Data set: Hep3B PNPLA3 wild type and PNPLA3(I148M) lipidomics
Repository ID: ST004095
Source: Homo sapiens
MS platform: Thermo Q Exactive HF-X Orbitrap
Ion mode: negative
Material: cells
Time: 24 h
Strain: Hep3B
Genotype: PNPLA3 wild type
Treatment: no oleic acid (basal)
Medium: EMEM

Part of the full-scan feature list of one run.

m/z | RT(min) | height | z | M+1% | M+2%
401.9256 | 22.27 | 4.5e4 | - | - | -
817.8384 | 22.27 | 4.2e4 | - | - | -
526.8556 | 22.27 | 3.9e4 | - | - | -
714.8445 | 22.27 | 3.8e4 | - | - | -
392.9563 | 22.27 | 3.5e4 | - | - | -
248.8901 | 22.28 | 1.0e5 | - | - | -
290.8657 | 22.28 | 3.5e4 | - | - | -
248.9364 | 22.30 | 4.3e4 | - | - | -
248.9798 | 22.31 | 5.4e4 | - | - | -
453.9262 | 22.31 | 4.0e4 | - | - | -
294.9821 | 22.34 | 3.7e4 | - | - | -
770.9605 | 22.36 | 3.5e4 | - | - | -
249.0295 | 22.37 | 9.9e4 | - | - | -
248.8868 | 22.37 | 9.6e4 | - | - | -
248.9406 | 22.37 | 4.1e4 | - | - | -
624.8683 | 22.37 | 3.9e4 | - | - | -
297.0592 | 22.37 | 3.8e4 | - | - | -
442.8941 | 22.38 | 1.2e5 | - | - | -
249.0329 | 22.38 | 1.0e5 | - | - | -
326.1875 | 22.38 | 3.7e4 | - | - | -
244.9006 | 22.40 | 2.0e5 | - | - | -
510.8814 | 22.40 | 8.9e4 | - | - | -
248.9750 | 22.40 | 8.7e4 | - | - | -
280.8985 | 22.40 | 7.9e4 | - | - | -
572.9248 | 22.40 | 7.4e4 | - | - | -
295.9510 | 22.40 | 5.9e4 | - | - | -
248.9795 | 22.40 | 4.2e4 | - | - | -
248.9843 | 22.40 | 3.9e4 | - | - | -
298.9573 | 22.40 | 3.9e4 | - | - | -
312.8882 | 22.40 | 3.8e4 | - | - | -
203.9286 | 22.41 | 5.8e4 | - | - | -
646.8569 | 22.41 | 5.8e4 | - | - | -
226.9621 | 22.41 | 3.7e4 | - | - | -
248.9926 | 22.41 | 3.6e4 | - | - | -
566.9014 | 22.46 | 4.0e4 | - | - | -
803.8230 | 22.55 | 3.8e4 | - | - | -
248.9764 | 22.55 | 3.8e4 | - | - | -
795.5884 | 22.58 | 3.5e4 | - | - | -
653.6087 | 22.63 | 3.7e4 | - | - | -
249.0357 | 22.67 | 4.2e4 | - | - | -
514.4548 | 22.69 | 4.7e4 | - | - | -
248.8847 | 22.73 | 5.0e4 | - | - | -
226.9625 | 22.78 | 3.5e4 | - | - | -
248.9484 | 22.80 | 4.7e4 | - | - | -
569.4948 | 22.80 | 3.8e4 | - | - | -
723.6269 | 22.81 | 3.6e4 | - | - | -
582.5309 | 22.83 | 7.0e4 | - | - | -
615.5031 | 22.83 | 4.0e4 | - | - | -
481.3325 | 22.86 | 9.5e4 | 1 | 44 | -
226.9650 | 22.93 | 4.7e4 | - | - | -
248.9765 | 22.95 | 3.8e4 | - | - | -
742.9226 | 22.98 | 4.1e4 | - | - | -
569.5155 | 23.03 | 8.8e4 | - | - | -
473.2826 | 23.03 | 6.0e4 | - | - | -
248.8849 | 23.03 | 4.1e4 | - | - | -
443.3731 | 23.04 | 4.1e4 | - | - | -
717.6116 | 23.04 | 3.7e4 | - | - | -
214.4368 | 23.07 | 6.3e4 | - | - | -
713.5383 | 23.11 | 3.8e4 | - | - | -
649.5118 | 23.15 | 6.0e4 | - | - | -
795.5874 | 23.15 | 4.4e4 | - | - | -
1029.8729 | 23.22 | 9.0e4 | 1 | 24 | -
736.5855 | 23.23 | 1.5e5 | - | - | -
841.6269 | 23.23 | 4.0e4 | - | - | -
341.3062 | 23.23 | 3.5e4 | - | - | -
711.6548 | 23.26 | 4.2e4 | - | - | -
812.5858 | 23.28 | 3.7e4 | - | - | -
764.6084 | 23.29 | 3.6e4 | - | - | -
693.6527 | 23.29 | 3.6e4 | - | - | -
581.5278 | 23.31 | 1.7e5 | - | - | -
742.6326 | 23.31 | 5.0e4 | - | - | -
471.4043 | 23.32 | 7.8e4 | - | - | -
248.9484 | 23.32 | 6.0e4 | - | - | -
214.4320 | 23.34 | 7.6e4 | - | - | -
386.9396 | 23.34 | 3.9e4 | - | - | -
204.0410 | 23.34 | 3.8e4 | - | - | -
686.5928 | 23.34 | 3.8e4 | - | - | -
299.9798 | 23.34 | 3.8e4 | - | - | -
713.6206 | 23.35 | 2.0e5 | - | - | -
248.9451 | 23.35 | 8.8e4 | - | - | -
757.6468 | 23.35 | 8.3e4 | - | - | -
681.6158 | 23.35 | 5.5e4 | 1 | 46 | -
465.4314 | 23.35 | 3.9e4 | - | - | -
467.4470 | 23.37 | 3.3e5 | - | - | -
453.4315 | 23.37 | 2.9e5 | - | - | -
425.4002 | 23.37 | 2.3e5 | 1 | 34 | -
248.9723 | 23.37 | 2.0e5 | - | - | -
609.5585 | 23.37 | 1.7e5 | - | - | -
500.4389 | 23.37 | 1.5e5 | - | - | -
511.4734 | 23.37 | 8.4e4 | - | - | -
383.3532 | 23.37 | 6.7e4 | - | - | -
295.9513 | 23.37 | 6.7e4 | - | - | -
471.3873 | 23.37 | 5.0e4 | - | - | -
456.4142 | 23.37 | 3.9e4 | - | - | -
312.8882 | 23.37 | 3.5e4 | - | - | -
439.4157 | 23.38 | 2.7e5 | 1 | 38 | -
411.3845 | 23.38 | 1.5e5 | - | - | -
216.9807 | 23.38 | 6.1e4 | - | - | -
398.3722 | 23.38 | 5.6e4 | - | - | -
469.4262 | 23.38 | 4.5e4 | - | - | -
